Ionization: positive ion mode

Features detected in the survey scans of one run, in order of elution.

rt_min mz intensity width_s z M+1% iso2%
15.81 514.519 5.6e1 4 - - -
15.81 412.373 4.9e1 21 - - -
15.81 406.326 3.9e1 9 - - -
15.81 494.801 3.9e1 8 - - -
15.81 402.285 3.7e1 3 - - -
15.82 406.920 1.2e2 10 1 26 -
15.82 450.384 1.0e2 5 - - -
15.82 479.419 1.0e2 12 - - -
15.82 543.424 8.3e1 4 - - -
15.82 410.914 8.3e1 10 - - -
15.82 638.635 8.3e1 9 - - -
15.82 746.544 8.2e1 17 - - -
15.82 459.341 7.3e1 19 - - -
15.82 421.336 7.3e1 6 - - -
15.82 582.462 7.2e1 3 - - -
15.82 528.526 6.9e1 13 - - -
15.82 583.576 5.1e1 8 - - -
15.82 663.445 4.9e1 7 - - -
15.82 610.155 3.7e1 7 - - -
15.82 355.279 3.6e1 10 - - -
15.82 689.643 3.3e1 4 - - -
15.83 605.549 1.2e2 2 - - -
15.83 502.414 1.1e2 14 - - -
15.83 500.407 6.5e1 6 - - -
15.83 474.380 6.3e1 5 - - -
15.83 556.555 5.7e1 4 - - -
15.83 625.627 4.9e1 4 - - -
15.83 716.523 4.7e1 6 - - -
15.83 453.774 3.7e1 10 - - -
15.84 468.370 9.2e1 4 - - -
15.84 435.351 8.9e1 5 - - -
15.84 439.372 7.1e1 8 - - -
15.84 638.516 4.7e1 5 - - -
15.84 217.105 4.3e1 3 - - -
15.84 472.478 4.2e1 6 - - -
15.84 428.405 3.2e1 8 - - -
15.85 527.513 8.7e1 3 - - -
15.85 487.363 8.6e1 12 - - -
15.85 670.582 8.1e1 3 - - -
15.85 658.605 7.4e1 10 - - -
15.85 473.356 7.4e1 4 - - -
15.85 527.406 7.1e1 4 - - -
15.85 639.636 5.7e1 2 - - -
15.85 704.506 5.1e1 6 - - -
15.86 468.439 1.3e2 6 - - -
15.86 610.599 1.2e2 17 - - -
15.86 529.408 1.2e2 10 - - -
15.86 401.273 1.1e2 6 - - -
15.86 609.597 8.4e1 5 - - -
15.86 623.604 8.1e1 14 - - -
15.86 439.380 7.6e1 3 - - -
15.86 379.296 7.4e1 12 - - -
15.86 363.262 7.3e1 8 - - -
15.86 698.594 7.3e1 12 - - -
15.86 597.591 7.0e1 6 - - -
15.86 433.341 6.9e1 6 - - -
15.86 499.378 6.3e1 8 - - -
15.86 671.585 6.2e1 7 - - -
15.86 500.500 5.6e1 13 - - -
15.86 112.518 5.5e1 9 - - -
15.86 371.263 4.4e1 4 - - -
15.86 249.181 4.0e1 5 - - -
15.86 286.906 3.7e1 4 - - -
15.86 920.684 3.6e1 4 - - -
15.86 547.480 1.2e2 15 - - -
15.86 182.963 1.0e2 16 - - -
15.86 640.561 9.6e1 12 - - -
15.86 501.387 6.6e1 3 - - -
15.86 420.339 4.8e1 8 - - -
15.86 494.795 3.2e1 4 - - -
15.87 601.509 1.1e2 4 - - -
15.87 624.619 9.9e1 13 - - -
15.87 613.521 8.9e1 8 - - -
15.87 690.653 7.1e1 8 - - -
15.87 399.288 6.7e1 5 - - -
15.87 683.596 3.7e1 4 - - -
15.87 417.305 3.2e1 4 - - -
15.88 542.428 1.3e2 5 - - -
15.88 512.388 9.3e1 6 - - -
15.88 463.384 9.1e1 7 - - -
15.88 497.476 8.4e1 4 - - -
15.88 654.566 7.2e1 7 - - -
15.88 716.539 6.0e1 4 - - -
15.89 493.438 1.1e2 22 - - -
15.89 684.592 9.7e1 4 - - -
15.89 647.594 8.8e1 21 - - -
15.89 672.609 8.1e1 3 1 57 -
15.89 637.623 6.1e1 5 - - -
15.89 707.473 5.2e1 6 - - -
15.89 245.876 3.7e1 4 - - -
15.90 484.468 1.2e2 3 - - -
15.90 481.427 1.0e2 5 - - -
15.90 557.447 9.8e1 13 - - -
15.90 619.574 8.9e1 7 - - -
15.90 411.344 7.6e1 4 - - -
15.90 533.376 7.0e1 3 - - -
15.90 499.385 6.9e1 6 - - -
15.90 513.502 6.7e1 8 - - -
15.90 415.292 6.3e1 11 - - -
15.90 486.492 5.2e1 12 - - -
15.90 341.271 3.5e1 2 - - -
15.91 688.638 8.8e1 4 - - -
15.91 513.395 7.3e1 3 - - -
15.91 659.500 6.8e1 5 - - -
15.91 696.601 5.7e1 5 - - -
15.91 397.332 5.4e1 11 - - -
15.91 245.881 3.8e1 15 - - -
15.91 758.549 3.4e1 4 - - -
15.91 648.609 1.4e2 13 - - -
15.91 465.395 9.8e1 26 - - -
15.91 658.606 8.8e1 5 - - -
15.91 609.584 8.7e1 8 - - -
15.91 462.392 8.3e1 4 - - -
15.91 411.351 7.9e1 21 - - -
15.91 355.282 4.1e1 3 - - -
15.91 732.704 3.6e1 5 - - -
15.92 512.398 1.2e2 16 - - -
15.92 702.520 1.1e2 3 - - -
15.92 617.558 9.0e1 10 - - -
15.92 511.380 4.5e1 6 - - -
15.92 639.643 3.7e1 5 - - -
15.92 286.900 3.6e1 8 - - -
15.93 664.639 9.2e1 10 - - -
15.93 654.583 9.1e1 5 - - -
15.93 379.299 8.4e1 6 - - -
15.93 515.413 8.3e1 8 - - -
15.93 474.382 6.3e1 8 - - -
15.93 528.534 6.3e1 17 - - -
15.93 433.334 6.2e1 6 - - -
15.93 678.229 4.8e1 10 - - -
15.93 103.958 4.5e1 15 - - -
15.93 142.992 4.5e1 12 - - -
15.94 628.549 1.3e2 24 - - -
15.94 636.619 1.3e2 4 - - -
15.94 598.505 1.1e2 5 - - -
15.94 512.393 9.7e1 3 - - -
15.94 436.367 9.5e1 12 - - -
15.94 451.383 9.3e1 20 - - -
15.94 651.603 8.3e1 3 - - -
15.94 475.381 8.2e1 4 - - -
15.94 243.882 7.5e1 21 - - -
15.94 625.615 5.8e1 7 - - -
15.94 409.345 5.7e1 9 - - -
15.94 611.483 5.0e1 6 - - -
15.94 640.653 3.5e1 4 - - -
15.95 567.545 1.4e2 24 - - -
15.95 493.435 1.0e2 14 - - -
15.95 488.398 8.4e1 25 - - -
15.95 459.334 8.2e1 4 - - -
15.95 686.613 7.4e1 6 - - -
15.95 448.369 6.9e1 14 - - -
15.95 141.985 6.1e1 2 - - -
15.95 489.319 5.6e1 12 - - -
15.95 718.681 4.4e1 8 - - -
15.95 398.356 3.2e1 4 - - -
15.96 511.478 1.3e2 3 - - -
15.96 607.568 1.1e2 21 - - -
15.96 543.435 1.1e2 30 - - -
15.96 623.595 8.8e1 16 - - -
15.96 661.608 8.0e1 3 - - -
15.96 443.325 7.9e1 18 - - -
15.96 616.436 6.0e1 11 - - -
15.96 659.492 5.9e1 2 - - -
15.96 485.473 5.3e1 9 - - -
15.96 494.796 3.6e1 2 - - -
15.97 530.445 1.3e2 23 - - -
15.97 513.406 1.1e2 9 - - -
15.97 497.466 1.0e2 26 - - -
15.97 366.312 8.2e1 11 - - -
15.97 674.636 8.0e1 4 - - -
15.97 688.631 7.9e1 6 - - -
15.97 429.301 6.7e1 12 - - -
15.97 363.271 6.7e1 3 - - -
15.97 501.398 6.6e1 5 - - -
15.97 427.372 6.4e1 7 - - -
15.97 352.302 6.3e1 8 - - -
15.97 700.540 5.9e1 6 - - -
15.97 371.272 5.0e1 4 - - -
15.97 717.552 4.2e1 4 - - -
15.97 383.314 3.9e1 7 - - -
15.97 476.407 8.3e1 8 - - -
15.97 644.471 5.6e1 6 - - -
15.97 406.334 4.8e1 12 - - -
15.97 694.679 3.6e1 6 - - -
15.98 589.532 1.2e2 5 - - -
15.98 491.418 1.1e2 12 - - -
15.98 690.655 9.1e1 21 1 48 -
15.98 658.596 8.6e1 5 1 48 -
15.98 702.669 5.1e1 5 - - -
15.98 677.645 4.9e1 12 - - -
15.98 402.286 4.2e1 9 - - -
15.98 760.563 3.3e1 4 - - -
15.99 470.448 8.9e1 3 - - -
15.99 421.341 7.7e1 9 - - -
15.99 738.633 3.5e1 3 - - -
15.99 322.290 3.3e1 5 - - -
16.00 445.319 1.2e2 5 - - -
16.00 467.414 8.5e1 3 - - -
16.00 437.357 8.4e1 5 - - -
16.00 678.658 7.3e1 5 - - -
16.00 223.988 6.5e1 4 - - -
16.00 627.535 6.2e1 3 - - -
16.00 217.101 4.9e1 17 - - -
16.00 413.265 3.2e1 4 - - -
16.01 636.607 1.4e2 8 - - -
16.01 702.519 1.2e2 14 - - -
16.01 599.490 8.7e1 3 - - -
16.01 663.625 6.2e1 7 - - -
16.01 460.363 6.2e1 7 - - -
16.01 663.442 5.8e1 2 - - -
16.01 434.358 5.6e1 29 - - -
16.01 312.317 3.9e1 4 - - -
16.02 632.589 1.4e2 7 - - -
16.02 397.335 5.8e1 5 - - -
16.02 598.609 5.2e1 5 - - -
16.02 679.653 4.7e1 3 - - -
16.02 659.617 4.6e1 3 - - -
16.02 718.695 4.3e1 5 - - -
16.02 646.597 1.3e2 22 - - -
16.02 559.477 1.1e2 5 - - -
16.02 426.388 9.1e1 9 - - -
16.02 635.594 8.6e1 5 - - -
16.02 670.567 8.6e1 4 - - -
16.02 573.503 8.2e1 7 - - -
16.02 688.649 7.9e1 6 - - -
16.02 514.522 5.3e1 7 - - -
16.02 293.280 3.2e1 3 - - -
16.03 650.631 1.3e2 10 - - -
16.03 464.407 9.9e1 11 - - -
16.03 666.653 7.7e1 4 - - -
16.03 541.413 6.4e1 5 - - -
16.03 408.346 5.7e1 3 - - -
16.03 353.277 5.1e1 6 - - -
16.03 428.400 4.4e1 9 - - -
16.03 389.272 3.5e1 4 - - -
16.03 395.327 3.1e1 3 - - -
16.04 626.528 9.0e1 7 - - -
16.04 470.450 9.0e1 14 - - -
16.04 459.340 8.4e1 2 - - -
16.04 439.383 7.2e1 5 - - -
16.04 446.343 6.8e1 4 - - -
16.04 585.496 6.7e1 6 - - -
16.04 341.272 6.0e1 7 - - -
16.04 409.342 5.5e1 5 - - -
16.04 420.339 5.0e1 12 - - -
16.04 472.468 3.7e1 3 - - -
16.05 561.495 1.2e2 13 - - -
16.05 642.560 1.2e2 9 - - -
16.05 426.382 1.0e2 5 - - -
16.05 617.552 9.3e1 4 - - -
16.05 503.410 9.1e1 12 - - -
16.05 397.326 6.2e1 11 - - -
16.05 500.392 5.8e1 10 - - -
16.05 406.918 3.3e1 7 - - -
16.06 507.453 1.2e2 22 - - -
16.06 490.419 1.1e2 9 - - -
16.06 487.366 1.0e2 9 - - -
16.06 512.390 9.6e1 7 - - -
16.06 391.282 8.7e1 13 - - -
16.06 394.330 6.6e1 7 - - -
16.06 627.523 6.5e1 5 - - -
16.06 338.334 6.4e1 11 - - -
16.06 313.234 6.2e1 14 - - -
16.06 675.639 5.0e1 4 - - -
16.06 704.498 4.2e1 4 - - -
16.07 626.554 1.1e2 4 - - -
16.07 613.503 1.1e2 7 - - -
16.07 435.352 9.1e1 10 - - -
16.07 726.619 6.7e1 5 - - -
16.07 500.493 5.5e1 7 - - -
16.07 402.280 4.1e1 4 - - -
16.07 536.152 3.4e1 12 - - -
16.08 410.344 1.4e2 20 - - -
16.08 357.258 1.1e2 6 - - -
16.08 450.388 1.1e2 30 - - -
16.08 555.549 9.8e1 56 - - -
16.08 631.563 9.7e1 6 - - -
16.08 698.589 7.9e1 6 - - -
16.08 655.553 6.5e1 5 - - -
16.08 352.296 5.3e1 5 - - -
16.08 419.320 4.6e1 9 - - -
16.08 706.668 4.5e1 5 - - -
16.08 484.473 1.2e2 17 1 39 -
16.08 527.412 9.2e1 17 - - -
16.08 483.452 7.7e1 6 - - -
16.08 515.404 7.7e1 13 - - -
16.08 540.425 7.3e1 17 - - -
16.08 542.548 6.3e1 6 - - -
16.08 469.448 5.4e1 5 - - -
16.08 597.594 5.4e1 13 - - -
16.08 680.572 4.2e1 6 - - -
16.08 389.267 3.9e1 4 - - -
16.09 646.593 1.3e2 3 - - -
16.09 542.418 1.1e2 3 - - -
16.09 660.614 1.1e2 15 - - -
16.09 423.340 1.1e2 6 - - -
16.09 481.431 1.0e2 9 - - -
16.09 670.578 1.0e2 7 - - -
16.09 616.446 7.9e1 8 - - -
16.09 527.523 7.6e1 6 - - -
16.09 429.307 7.1e1 8 - - -
16.09 583.575 7.0e1 10 - - -
16.09 671.566 6.9e1 5 - - -
16.09 568.449 6.5e1 7 - - -
16.09 663.444 5.4e1 5 - - -
16.09 368.303 4.8e1 8 - - -
16.10 571.462 1.1e2 12 - - -
16.10 609.584 1.0e2 9 - - -
16.10 490.415 9.8e1 7 - - -
16.10 447.349 8.9e1 4 - - -
16.10 473.355 8.5e1 9 - - -
16.10 677.629 8.1e1 8 - - -
16.10 682.596 7.6e1 5 - - -
16.10 354.282 5.9e1 10 - - -
16.10 644.463 5.1e1 5 - - -
16.10 705.662 3.8e1 4 - - -
16.10 494.804 3.4e1 8 - - -
16.10 142.991 3.2e1 4 - - -
16.11 589.525 1.3e2 37 - - -
16.11 662.626 1.3e2 32 1 49 -
16.11 598.509 1.1e2 7 - - -
16.11 379.295 1.0e2 17 - - -
16.11 437.362 8.9e1 7 - - -
16.11 436.368 8.6e1 7 - - -
16.11 453.398 8.5e1 26 - - -
16.11 597.483 6.6e1 5 - - -
16.11 223.986 6.2e1 16 - - -
16.11 365.277 5.9e1 16 - - -
16.11 790.573 4.6e1 6 - - -
16.11 389.279 4.6e1 8 - - -
16.11 666.560 4.4e1 3 - - -
16.11 381.317 4.0e1 7 - - -
16.11 708.482 3.9e1 7 - - -
16.12 504.439 1.2e2 9 - - -
16.12 603.538 1.2e2 14 - - -
16.12 569.562 9.3e1 7 - - -
16.12 503.416 8.6e1 6 - - -
16.12 514.421 7.5e1 4 - - -
16.12 611.608 6.0e1 6 - - -
16.12 427.381 5.4e1 2 - - -
16.12 291.249 5.3e1 4 - - -
16.12 702.664 5.0e1 6 - - -
16.12 393.311 5.0e1 20 - - -
16.12 284.910 4.8e1 4 - - -
16.12 754.665 4.2e1 3 - - -
16.12 322.290 3.1e1 3 - - -
16.13 452.398 1.2e2 8 - - -
16.13 511.485 9.7e1 5 - - -
16.13 684.573 9.3e1 4 - - -
16.13 443.325 9.1e1 8 - - -
16.13 513.401 8.2e1 10 - - -
16.13 651.632 6.3e1 8 - - -
16.13 556.559 6.2e1 8 - - -
16.13 716.666 5.1e1 7 - - -
16.13 707.473 4.9e1 5 - - -
16.13 758.566 3.3e1 3 - - -
16.13 644.584 1.3e2 38 - - -
16.13 593.560 1.3e2 10 - - -
16.13 491.410 9.7e1 16 - - -
16.13 471.349 5.8e1 16 - - -
16.13 368.298 5.1e1 9 - - -
16.14 509.471 1.3e2 3 - - -
16.14 559.474 9.9e1 6 - - -
16.14 477.395 9.9e1 22 - - -
16.14 595.572 9.8e1 23 - - -
16.14 461.362 8.6e1 12 - - -
16.14 186.979 6.6e1 11 - - -
16.14 673.619 5.8e1 5 - - -
16.14 704.499 4.3e1 5 - - -
16.15 685.508 1.3e2 11 1 68 -
16.15 638.626 9.5e1 7 - - -
16.15 629.547 9.2e1 4 - - -
16.15 422.359 7.6e1 4 - - -
16.15 461.262 3.9e1 3 - - -
16.15 455.431 3.8e1 5 - - -
16.15 403.287 3.3e1 6 - - -
16.16 635.594 8.8e1 3 - - -
16.16 453.392 8.3e1 5 - - -
16.16 654.575 8.2e1 7 - - -
16.16 415.289 7.4e1 8 - - -
16.16 319.293 5.9e1 5 - - -
16.16 353.285 5.7e1 4 - - -
16.16 528.526 5.6e1 8 - - -
16.16 140.993 5.3e1 5 - - -
16.16 704.671 5.3e1 4 - - -
16.16 363.264 5.2e1 4 - - -
16.16 444.329 4.4e1 6 - - -
16.17 633.580 9.6e1 5 - - -
16.17 467.413 8.1e1 3 - - -
16.17 647.597 7.8e1 3 - - -
16.17 541.426 7.3e1 8 - - -
16.17 291.244 6.8e1 8 - - -
16.17 367.298 5.7e1 13 - - -
16.17 666.658 5.7e1 5 - - -
16.17 631.473 5.4e1 4 - - -
16.17 644.477 5.1e1 4 - - -
16.17 434.354 5.0e1 7 - - -
16.17 717.547 5.0e1 5 - - -
16.17 689.645 4.7e1 3 - - -
16.17 920.686 4.1e1 6 - - -
